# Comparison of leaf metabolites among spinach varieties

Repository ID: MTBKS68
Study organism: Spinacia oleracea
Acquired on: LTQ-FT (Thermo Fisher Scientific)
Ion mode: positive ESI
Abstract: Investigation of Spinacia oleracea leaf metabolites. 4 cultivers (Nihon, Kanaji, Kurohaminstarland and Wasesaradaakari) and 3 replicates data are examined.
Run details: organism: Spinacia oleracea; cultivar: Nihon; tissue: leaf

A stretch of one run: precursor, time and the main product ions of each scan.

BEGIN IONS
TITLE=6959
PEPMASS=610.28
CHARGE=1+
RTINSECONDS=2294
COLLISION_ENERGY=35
578.24 36
577.26 9
449.20 85
448.19 71
437.14 12
436.25 13
398.17 100
397.18 66
369.14 10
368.19 9
366.19 15
365.15 10
236.11 8
195.09 18
END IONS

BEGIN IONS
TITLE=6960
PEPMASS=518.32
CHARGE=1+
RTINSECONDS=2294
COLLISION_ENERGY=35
500.29 100
184.13 35
END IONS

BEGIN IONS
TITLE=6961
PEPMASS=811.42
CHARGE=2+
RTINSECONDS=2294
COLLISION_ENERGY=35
1222.51 7
1166.48 6
1165.53 18
1164.46 9
1066.42 7
793.51 9
789.01 7
788.26 18
737.43 27
736.73 100
722.82 15
680.89 19
680.18 55
666.23 12
END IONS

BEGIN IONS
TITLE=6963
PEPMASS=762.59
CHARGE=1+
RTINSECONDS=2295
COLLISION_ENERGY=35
745.47 45
738.24 46
730.46 93
716.01 71
699.00 76
683.30 56
680.90 62
621.88 66
504.08 80
489.23 53
463.41 54
438.85 51
432.48 100
280.77 51
END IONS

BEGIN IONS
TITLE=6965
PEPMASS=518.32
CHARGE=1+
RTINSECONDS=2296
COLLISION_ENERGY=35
500.35 100
184.18 33
END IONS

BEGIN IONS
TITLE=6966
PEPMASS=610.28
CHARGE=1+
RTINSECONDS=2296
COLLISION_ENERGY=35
578.34 38
577.43 6
449.28 99
448.23 60
437.21 13
436.17 8
398.23 100
397.22 56
369.21 9
368.23 7
366.24 12
365.27 8
236.20 8
195.14 15
END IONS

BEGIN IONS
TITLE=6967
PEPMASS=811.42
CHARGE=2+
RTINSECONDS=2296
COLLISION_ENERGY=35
1222.48 8
1165.50 18
1164.47 10
793.95 6
793.16 6
788.87 7
788.24 17
737.37 23
736.73 100
728.11 6
722.95 15
680.98 15
680.18 48
666.51 14
END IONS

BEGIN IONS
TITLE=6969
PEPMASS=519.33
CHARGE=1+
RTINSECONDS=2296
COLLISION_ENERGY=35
501.24 100
500.26 44
185.11 8
184.12 46
END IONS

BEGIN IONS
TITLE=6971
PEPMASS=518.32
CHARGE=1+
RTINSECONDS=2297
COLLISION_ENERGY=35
500.28 100
184.12 37
END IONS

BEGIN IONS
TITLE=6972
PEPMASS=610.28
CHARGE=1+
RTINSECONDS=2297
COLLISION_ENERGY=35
578.22 31
449.18 94
448.17 58
437.29 10
436.30 8
398.21 100
397.24 57
369.21 10
368.27 6
366.20 15
365.35 6
236.18 9
196.15 6
195.13 14
END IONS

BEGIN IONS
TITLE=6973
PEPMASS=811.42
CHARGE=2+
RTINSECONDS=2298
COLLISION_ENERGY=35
1222.50 6
1166.55 7
1165.56 15
1164.51 7
1066.56 5
794.04 4
793.26 5
788.48 21
736.93 100
723.54 6
722.76 10
680.82 12
680.19 45
666.22 13
END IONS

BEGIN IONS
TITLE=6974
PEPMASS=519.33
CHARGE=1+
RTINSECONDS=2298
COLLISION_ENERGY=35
501.32 100
500.42 24
185.14 9
184.15 34
END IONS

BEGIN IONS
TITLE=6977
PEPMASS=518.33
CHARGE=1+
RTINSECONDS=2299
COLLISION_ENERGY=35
500.27 100
184.20 37
END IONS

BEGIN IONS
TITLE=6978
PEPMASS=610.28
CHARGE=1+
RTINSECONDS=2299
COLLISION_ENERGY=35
578.28 33
449.17 93
448.16 57
437.18 14
436.13 10
398.18 100
397.22 68
369.17 7
368.25 6
366.15 14
365.16 7
236.16 8
196.14 5
195.12 16
END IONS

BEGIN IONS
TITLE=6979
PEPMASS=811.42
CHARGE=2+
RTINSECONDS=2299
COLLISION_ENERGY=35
1222.66 6
1221.75 5
1165.56 21
1164.50 8
1066.49 8
793.68 10
788.48 28
737.48 29
736.76 100
728.11 6
722.69 12
680.36 65
667.10 7
666.25 18
END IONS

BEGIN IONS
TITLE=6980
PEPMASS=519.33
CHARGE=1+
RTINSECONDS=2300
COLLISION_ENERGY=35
501.30 100
500.32 24
185.17 8
184.10 36
END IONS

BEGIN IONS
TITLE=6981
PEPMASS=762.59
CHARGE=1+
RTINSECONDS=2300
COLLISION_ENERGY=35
737.37 16
722.37 28
721.18 19
631.26 47
621.37 49
600.42 100
578.67 24
551.48 17
510.45 22
506.62 53
479.33 27
353.16 14
314.33 23
246.47 15
END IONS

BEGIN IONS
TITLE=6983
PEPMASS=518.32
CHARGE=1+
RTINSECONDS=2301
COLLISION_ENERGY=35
500.29 100
184.15 33
END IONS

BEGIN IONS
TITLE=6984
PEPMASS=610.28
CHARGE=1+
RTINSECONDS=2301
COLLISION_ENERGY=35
578.37 30
577.53 8
449.28 98
448.21 66
437.11 14
436.14 8
398.26 100
397.18 57
369.30 10
368.28 6
366.22 15
365.25 8
236.17 8
195.10 16
END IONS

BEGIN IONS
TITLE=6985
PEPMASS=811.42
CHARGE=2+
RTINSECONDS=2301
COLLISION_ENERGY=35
1222.54 7
1165.52 15
1164.52 14
1066.42 6
1065.41 5
793.62 9
788.22 18
737.43 21
736.67 100
727.90 6
722.68 17
680.89 14
680.12 53
666.13 15
END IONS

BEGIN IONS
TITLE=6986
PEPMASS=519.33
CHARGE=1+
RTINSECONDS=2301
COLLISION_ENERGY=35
501.28 100
500.31 38
185.24 8
184.14 44
END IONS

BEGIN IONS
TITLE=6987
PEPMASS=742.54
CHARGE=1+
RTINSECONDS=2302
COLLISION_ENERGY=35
601.37 100
END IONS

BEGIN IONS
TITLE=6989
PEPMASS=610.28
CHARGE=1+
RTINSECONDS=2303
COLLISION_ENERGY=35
578.24 39
577.40 8
449.19 100
448.22 79
437.27 10
436.20 9
398.20 99
397.20 65
369.27 11
368.19 10
366.23 14
365.18 10
196.05 7
195.14 16
END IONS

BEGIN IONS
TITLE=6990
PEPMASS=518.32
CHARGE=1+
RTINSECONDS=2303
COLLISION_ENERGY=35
500.32 100
184.12 37
END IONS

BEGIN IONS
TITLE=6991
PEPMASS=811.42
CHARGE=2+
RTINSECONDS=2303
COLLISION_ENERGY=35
1222.57 7
1165.54 14
1164.52 11
1066.50 6
794.03 6
793.23 6
788.88 6
788.26 17
737.42 19
736.68 100
723.01 12
680.98 11
680.18 47
666.14 12
END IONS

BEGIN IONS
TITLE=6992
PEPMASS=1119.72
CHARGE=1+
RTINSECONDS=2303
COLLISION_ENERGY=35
1092.02 80
1017.96 98
925.23 100
849.28 17
725.67 56
661.23 49
END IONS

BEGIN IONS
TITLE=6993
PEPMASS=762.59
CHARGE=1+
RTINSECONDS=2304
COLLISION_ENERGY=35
744.06 41
719.14 99
717.48 73
689.95 39
667.39 33
646.29 39
641.28 41
621.30 98
601.02 50
523.01 42
505.42 100
504.45 65
327.47 39
251.21 33
END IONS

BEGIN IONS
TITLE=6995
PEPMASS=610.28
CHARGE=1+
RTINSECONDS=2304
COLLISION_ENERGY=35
578.22 30
449.17 100
448.19 74
437.17 14
436.24 10
398.19 93
397.23 56
369.24 9
368.25 10
366.30 12
365.26 8
236.22 6
196.25 7
195.08 13
END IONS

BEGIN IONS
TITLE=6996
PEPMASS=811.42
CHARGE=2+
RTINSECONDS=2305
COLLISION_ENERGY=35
1222.45 8
1166.55 6
1165.49 18
1164.47 9
1066.50 6
793.97 7
788.50 18
737.49 27
736.75 100
728.15 6
722.78 12
681.03 13
680.28 49
666.25 14
END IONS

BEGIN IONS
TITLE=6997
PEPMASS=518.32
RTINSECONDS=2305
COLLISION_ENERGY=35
500.37 100
184.10 36
END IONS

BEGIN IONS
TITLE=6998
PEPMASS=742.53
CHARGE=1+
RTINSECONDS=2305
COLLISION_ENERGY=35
601.39 100
END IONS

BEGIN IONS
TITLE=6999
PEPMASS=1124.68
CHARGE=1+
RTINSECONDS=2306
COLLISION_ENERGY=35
1106.56 25
1096.62 4
1067.50 3
1066.52 100
1038.69 4
995.60 7
END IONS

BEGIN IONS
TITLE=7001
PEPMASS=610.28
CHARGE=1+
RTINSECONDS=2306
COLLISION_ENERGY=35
578.35 32
449.17 97
448.19 53
437.19 15
436.13 8
398.18 100
397.14 54
369.28 11
368.24 6
366.21 12
365.17 8
236.18 7
196.15 6
195.18 15
END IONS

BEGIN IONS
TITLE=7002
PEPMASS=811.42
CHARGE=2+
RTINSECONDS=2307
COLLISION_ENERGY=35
1222.51 7
1221.70 5
1166.53 6
1165.53 13
1164.54 9
1066.45 9
793.70 9
788.46 17
736.92 100
728.08 4
722.83 10
680.99 12
680.26 43
666.32 14
END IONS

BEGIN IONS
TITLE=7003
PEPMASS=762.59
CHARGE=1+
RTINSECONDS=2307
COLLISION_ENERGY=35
737.04 44
719.70 52
718.98 33
648.36 34
623.86 49
621.43 60
578.64 29
504.70 100
498.31 39
496.46 29
493.11 30
488.45 22
478.39 29
463.03 27
END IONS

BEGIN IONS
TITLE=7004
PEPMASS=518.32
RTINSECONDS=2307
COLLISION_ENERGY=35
500.30 100
184.12 37
END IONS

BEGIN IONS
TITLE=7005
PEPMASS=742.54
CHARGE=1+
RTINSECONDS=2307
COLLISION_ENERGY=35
601.50 100
600.81 10
599.48 3
END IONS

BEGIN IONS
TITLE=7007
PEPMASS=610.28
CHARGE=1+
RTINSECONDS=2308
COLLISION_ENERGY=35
578.27 35
449.15 100
448.15 63
437.29 13
436.25 11
398.27 92
397.20 52
369.24 9
368.25 6
366.24 14
365.24 9
237.27 5
236.24 5
195.13 14
END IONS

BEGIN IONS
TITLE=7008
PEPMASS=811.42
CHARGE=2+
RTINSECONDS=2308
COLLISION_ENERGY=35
1222.54 9
1166.57 6
1165.53 14
1164.67 11
1066.52 8
995.49 7
793.60 12
788.40 20
737.45 27
736.76 100
722.77 15
680.42 52
679.80 9
666.39 17
END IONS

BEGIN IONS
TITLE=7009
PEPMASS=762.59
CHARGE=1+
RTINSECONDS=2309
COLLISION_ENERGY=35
745.65 54
744.17 49
741.58 36
731.88 70
726.41 35
696.73 35
623.28 49
577.31 62
572.35 77
506.27 80
504.28 100
479.41 62
440.06 67
377.84 39
END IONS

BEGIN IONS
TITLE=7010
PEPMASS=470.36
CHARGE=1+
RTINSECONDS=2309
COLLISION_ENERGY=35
453.32 34
452.39 100
447.08 35
429.05 37
425.08 37
420.79 43
416.45 30
404.47 26
389.77 34
384.11 24
381.31 24
380.40 37
360.85 50
178.29 28
END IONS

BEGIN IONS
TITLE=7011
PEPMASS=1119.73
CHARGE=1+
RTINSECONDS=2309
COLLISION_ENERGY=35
1030.01 100
957.46 11
738.31 13
666.43 22
END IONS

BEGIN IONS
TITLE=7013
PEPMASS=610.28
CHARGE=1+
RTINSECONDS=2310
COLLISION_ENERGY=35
578.25 34
449.16 90
448.17 38
437.09 11
436.16 7
398.25 100
397.17 44
369.16 7
368.16 7
366.24 10
365.28 5
237.10 6
236.29 10
195.16 13
END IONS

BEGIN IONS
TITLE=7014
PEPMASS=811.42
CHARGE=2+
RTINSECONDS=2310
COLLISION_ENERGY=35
1222.49 8
1166.57 8
1165.54 16
1164.63 12
1066.45 6
793.52 10
789.01 6
788.27 11
737.11 100
736.42 20
722.80 14
680.93 12
680.22 46
666.47 19
END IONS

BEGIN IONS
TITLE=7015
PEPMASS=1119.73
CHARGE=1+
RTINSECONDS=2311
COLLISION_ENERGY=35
1085.54 52
987.10 100
755.39 10
END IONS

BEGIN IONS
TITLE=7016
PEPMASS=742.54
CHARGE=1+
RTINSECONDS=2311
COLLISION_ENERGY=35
601.41 100
599.33 2
END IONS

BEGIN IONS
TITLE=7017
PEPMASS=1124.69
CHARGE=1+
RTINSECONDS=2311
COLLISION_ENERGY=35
1106.59 21
1096.67 3
1066.52 100
1038.59 4
995.62 6
END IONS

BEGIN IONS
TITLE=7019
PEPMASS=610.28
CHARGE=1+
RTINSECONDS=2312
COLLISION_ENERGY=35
578.25 33
449.22 100
448.22 56
437.30 10
436.27 8
398.32 89
397.25 50
369.24 8
368.27 7
366.25 11
365.26 7
236.18 5
196.08 6
195.19 12
END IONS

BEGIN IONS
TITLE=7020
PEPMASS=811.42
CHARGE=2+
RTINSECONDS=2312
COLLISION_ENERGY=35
1222.50 9
1166.60 6
1165.45 18
1164.48 9
1066.50 8
1065.43 4
793.68 12
788.56 14
737.42 26
736.76 100
723.27 13
681.02 11
680.29 51
666.34 14
END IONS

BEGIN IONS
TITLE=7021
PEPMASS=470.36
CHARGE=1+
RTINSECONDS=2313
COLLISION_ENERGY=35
452.19 25
447.34 100
434.81 23
429.48 24
427.09 24
426.30 18
424.21 9
423.48 16
400.14 12
391.51 14
389.78 42
360.03 13
330.69 10
243.19 15
END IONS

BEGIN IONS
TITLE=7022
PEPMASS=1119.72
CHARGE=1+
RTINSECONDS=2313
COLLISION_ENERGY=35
1091.79 27
1008.61 100
1005.39 82
957.30 81
END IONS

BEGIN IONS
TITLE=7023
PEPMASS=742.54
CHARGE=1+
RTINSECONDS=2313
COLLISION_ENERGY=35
601.38 100
END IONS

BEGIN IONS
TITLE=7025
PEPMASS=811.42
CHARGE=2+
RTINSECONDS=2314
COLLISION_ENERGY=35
1222.53 7
1165.51 15
1164.50 7
1066.42 5
1065.61 4
794.10 5
793.50 5
788.44 18
736.91 100
722.98 12
681.41 4
680.40 46
679.77 8
666.45 14
END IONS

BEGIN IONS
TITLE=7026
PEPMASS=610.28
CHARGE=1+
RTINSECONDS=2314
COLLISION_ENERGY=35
578.24 36
449.18 95
448.17 56
437.21 11
436.18 8
398.21 100
397.23 62
369.20 10
368.17 6
366.15 12
365.19 6
236.19 7
196.21 8
195.15 15
END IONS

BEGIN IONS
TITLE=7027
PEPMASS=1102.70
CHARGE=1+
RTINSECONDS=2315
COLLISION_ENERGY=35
1084.62 52
1044.43 28
989.32 8
971.41 13
892.39 13
666.27 100
665.21 78
648.28 19
647.38 24
504.46 8
487.29 9
486.29 25
485.32 17
339.27 15
END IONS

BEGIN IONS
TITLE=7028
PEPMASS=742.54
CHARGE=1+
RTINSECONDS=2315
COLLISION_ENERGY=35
601.40 100
END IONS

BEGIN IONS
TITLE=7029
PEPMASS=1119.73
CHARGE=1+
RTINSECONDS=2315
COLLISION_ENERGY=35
880.92 100
341.40 52
END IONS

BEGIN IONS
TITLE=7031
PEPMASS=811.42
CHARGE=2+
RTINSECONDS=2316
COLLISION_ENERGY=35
1222.54 11
1166.59 5
1165.52 18
1164.49 8
1066.49 6
1065.47 5
794.01 8
788.42 26
737.47 28
736.75 100
723.01 15
680.43 52
679.77 14
666.32 17
END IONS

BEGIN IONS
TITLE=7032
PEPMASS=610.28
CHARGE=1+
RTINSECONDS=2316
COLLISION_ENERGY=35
578.22 40
449.17 94
448.23 81
437.22 13
436.22 9
398.22 100
397.21 65
369.29 8
368.28 9
366.31 16
365.23 9
236.19 7
196.22 7
195.12 18
END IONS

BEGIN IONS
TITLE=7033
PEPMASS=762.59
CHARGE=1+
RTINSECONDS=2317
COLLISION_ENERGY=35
753.12 81
740.15 53
719.47 57
712.42 55
700.74 79
608.87 63
506.35 82
504.33 100
497.51 38
496.32 48
480.18 58
478.48 64
453.27 61
432.16 68
END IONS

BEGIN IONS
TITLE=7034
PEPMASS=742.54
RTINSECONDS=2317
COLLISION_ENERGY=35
601.37 100
END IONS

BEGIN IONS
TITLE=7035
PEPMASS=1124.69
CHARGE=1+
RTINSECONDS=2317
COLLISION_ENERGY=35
1106.61 27
1096.61 4
1067.57 3
1066.60 100
1065.84 11
1038.64 4
995.59 9
864.53 2
END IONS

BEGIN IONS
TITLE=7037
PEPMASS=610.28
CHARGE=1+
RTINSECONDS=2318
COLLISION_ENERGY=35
578.39 34
449.18 100
448.21 57
437.21 13
436.17 8
398.33 89
397.23 56
369.25 8
368.19 8
366.26 11
365.19 8
236.23 6
196.18 8
195.24 13
END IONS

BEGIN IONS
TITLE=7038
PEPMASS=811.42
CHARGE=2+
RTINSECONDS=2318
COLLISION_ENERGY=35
1222.56 9
1165.56 25
1164.53 9
1066.53 7
994.48 6
793.61 12
788.53 25
737.46 32
736.79 100
728.05 6
722.79 15
680.44 54
679.79 12
666.18 14
END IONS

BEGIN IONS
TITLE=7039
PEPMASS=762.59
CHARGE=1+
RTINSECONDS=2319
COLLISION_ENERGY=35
744.47 84
719.31 100
664.47 36
650.08 18
627.15 65
621.17 38
585.27 27
572.23 22
522.12 50
497.22 26
480.38 22
472.24 30
380.29 19
335.32 26
END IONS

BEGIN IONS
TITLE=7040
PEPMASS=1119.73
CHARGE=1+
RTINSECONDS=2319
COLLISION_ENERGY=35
1075.75 100
1072.81 17
962.45 14
715.67 21
END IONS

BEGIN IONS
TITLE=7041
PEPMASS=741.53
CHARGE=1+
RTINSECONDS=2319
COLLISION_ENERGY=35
600.42 100
599.66 18
END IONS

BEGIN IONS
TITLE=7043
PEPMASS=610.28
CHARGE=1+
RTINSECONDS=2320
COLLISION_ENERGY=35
578.22 34
577.21 9
449.15 99
448.17 84
437.22 12
436.23 13
398.22 100
397.21 77
369.28 7
368.22 10
366.25 13
365.21 11
236.26 7
195.15 16
END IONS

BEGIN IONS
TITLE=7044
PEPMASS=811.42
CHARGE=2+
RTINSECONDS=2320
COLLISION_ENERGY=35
1222.59 9
1166.63 6
1165.50 18
1164.52 12
1066.54 7
793.56 11
788.47 23
737.57 33
736.76 100
727.83 7
722.94 20
680.34 75
666.98 5
666.21 19
END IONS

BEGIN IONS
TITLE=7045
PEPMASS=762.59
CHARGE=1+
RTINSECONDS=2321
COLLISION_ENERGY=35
741.34 79
731.49 43
725.63 48
719.65 63
717.58 54
667.26 33
626.34 39
586.24 45
567.40 59
505.41 100
503.98 61
498.05 39
497.41 56
415.37 76
END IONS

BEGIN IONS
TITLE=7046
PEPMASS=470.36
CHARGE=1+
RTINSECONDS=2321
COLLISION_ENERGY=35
469.98 21
461.64 19
460.67 44
454.40 45
453.24 19
452.22 100
442.14 25
429.38 57
418.21 21
411.31 57
408.22 52
389.79 19
322.48 25
270.41 26
END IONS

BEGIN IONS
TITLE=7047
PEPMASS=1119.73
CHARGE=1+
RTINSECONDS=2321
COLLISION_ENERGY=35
957.32 100
880.24 67
857.60 25
666.13 9
564.34 16
357.24 37
END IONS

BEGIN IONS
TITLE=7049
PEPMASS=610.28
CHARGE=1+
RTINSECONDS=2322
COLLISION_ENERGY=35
578.27 31
577.41 6
449.20 96
448.21 47
437.17 12
436.20 8
398.19 100
397.16 42
369.28 9
368.25 6
366.19 10
365.20 7
236.15 7
195.11 15
END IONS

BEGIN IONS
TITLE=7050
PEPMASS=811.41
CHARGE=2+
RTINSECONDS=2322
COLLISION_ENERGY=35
1222.57 8
1221.59 4
1166.60 5
1165.55 14
1164.72 8
1066.46 5
1065.73 4
793.72 11
788.53 22
736.94 100
728.04 5
722.77 10
680.42 52
666.18 15
END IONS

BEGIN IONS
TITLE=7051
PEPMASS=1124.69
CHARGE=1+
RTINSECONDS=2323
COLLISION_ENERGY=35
1106.60 25
1096.55 3
1066.55 100
1038.61 3
995.55 7
864.61 2
END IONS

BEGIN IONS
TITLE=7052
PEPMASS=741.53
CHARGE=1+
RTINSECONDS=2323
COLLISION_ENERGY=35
600.60 100
599.97 44
END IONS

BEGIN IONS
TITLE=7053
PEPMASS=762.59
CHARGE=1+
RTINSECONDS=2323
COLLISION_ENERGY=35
744.46 39
726.70 54
621.63 75
600.90 43
578.68 50
541.67 41
504.49 100
497.21 50
496.33 43
480.52 44
478.58 43
454.84 64
439.45 54
400.12 85
END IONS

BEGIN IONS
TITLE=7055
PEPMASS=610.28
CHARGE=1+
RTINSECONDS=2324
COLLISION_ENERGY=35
578.25 39
449.29 100
448.25 52
437.26 12
436.25 8
398.28 97
397.24 46
369.25 9
368.22 6
366.23 12
365.26 7
236.22 8
196.15 7
195.11 12
END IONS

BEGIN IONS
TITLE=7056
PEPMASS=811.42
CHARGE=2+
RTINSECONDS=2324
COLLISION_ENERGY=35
1222.58 10
1166.57 6
1165.55 16
1164.46 10
1066.44 8
793.80 9
788.51 24
737.47 27
736.75 100
723.05 18
680.91 18
680.17 45
666.50 14
665.89 5
END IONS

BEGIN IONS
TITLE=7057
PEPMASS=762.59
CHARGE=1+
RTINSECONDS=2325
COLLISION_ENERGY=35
744.40 65
739.23 58
730.34 48
719.49 84
699.23 30
678.37 100
624.23 52
619.56 51
600.49 65
583.46 30
551.15 26
484.64 32
479.25 65
272.04 28
END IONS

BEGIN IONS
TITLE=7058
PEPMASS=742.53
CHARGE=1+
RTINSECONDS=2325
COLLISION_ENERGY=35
601.45 100
END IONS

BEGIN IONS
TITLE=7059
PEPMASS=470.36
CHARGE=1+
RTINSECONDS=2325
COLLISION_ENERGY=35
461.52 51
460.62 58
452.47 39
446.60 45
442.95 23
438.37 24
435.31 24
429.27 100
411.72 25
403.93 31
389.09 84
364.64 27
322.96 28
229.00 36
END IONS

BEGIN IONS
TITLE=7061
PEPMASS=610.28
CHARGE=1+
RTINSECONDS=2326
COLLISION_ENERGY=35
578.24 28
449.29 95
448.25 54
437.21 12
436.15 8
398.24 100
397.17 47
369.21 13
368.24 6
366.20 13
365.29 7
236.18 6
196.23 8
195.20 15
END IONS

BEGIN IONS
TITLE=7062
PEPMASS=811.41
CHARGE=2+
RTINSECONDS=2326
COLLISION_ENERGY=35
1222.51 7
1165.51 15
1164.52 12
1066.52 6
1065.43 5
793.59 8
788.94 6
788.26 16
737.44 25
736.75 100
722.84 13
680.96 12
680.22 54
666.28 11
END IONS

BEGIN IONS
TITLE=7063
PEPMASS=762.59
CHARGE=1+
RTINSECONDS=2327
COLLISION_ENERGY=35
744.26 33
739.14 24
723.97 69
719.33 30
716.02 75
698.18 22
654.57 23
553.98 48
522.85 26
505.55 100
479.36 26
476.25 33
326.68 21
307.88 22
END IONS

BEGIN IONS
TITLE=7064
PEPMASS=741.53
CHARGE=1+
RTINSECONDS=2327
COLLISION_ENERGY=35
600.41 100
599.60 13
END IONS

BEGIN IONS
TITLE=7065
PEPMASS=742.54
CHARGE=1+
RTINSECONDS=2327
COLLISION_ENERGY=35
601.35 100
END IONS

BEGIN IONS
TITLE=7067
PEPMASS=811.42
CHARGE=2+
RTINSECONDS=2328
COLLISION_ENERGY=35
1222.63 11
1166.59 6
1165.53 20
1164.69 11
1066.42 10
793.98 8
788.43 25
737.19 100
736.52 46
728.06 7
722.79 18
680.99 20
680.20 68
666.49 15
END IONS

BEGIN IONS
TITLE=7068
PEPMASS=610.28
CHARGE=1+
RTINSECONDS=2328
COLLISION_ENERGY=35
578.23 37
577.24 9
449.31 97
448.24 76
437.21 12
436.23 12
398.23 100
397.23 62
369.27 10
368.20 8
366.25 11
365.22 9
236.16 8
195.10 16
END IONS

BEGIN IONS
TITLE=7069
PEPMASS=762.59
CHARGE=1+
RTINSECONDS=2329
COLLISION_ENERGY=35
745.14 100
716.41 24
636.30 21
627.41 23
579.51 23
532.15 21
505.90 26
504.40 56
498.43 46
497.39 37
480.41 39
479.70 42
452.43 39
375.89 22
END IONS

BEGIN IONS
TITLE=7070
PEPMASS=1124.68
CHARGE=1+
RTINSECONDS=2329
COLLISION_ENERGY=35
1106.63 28
1096.58 4
1066.68 100
1066.05 23
1062.67 2
1038.51 4
995.67 8
899.50 2
END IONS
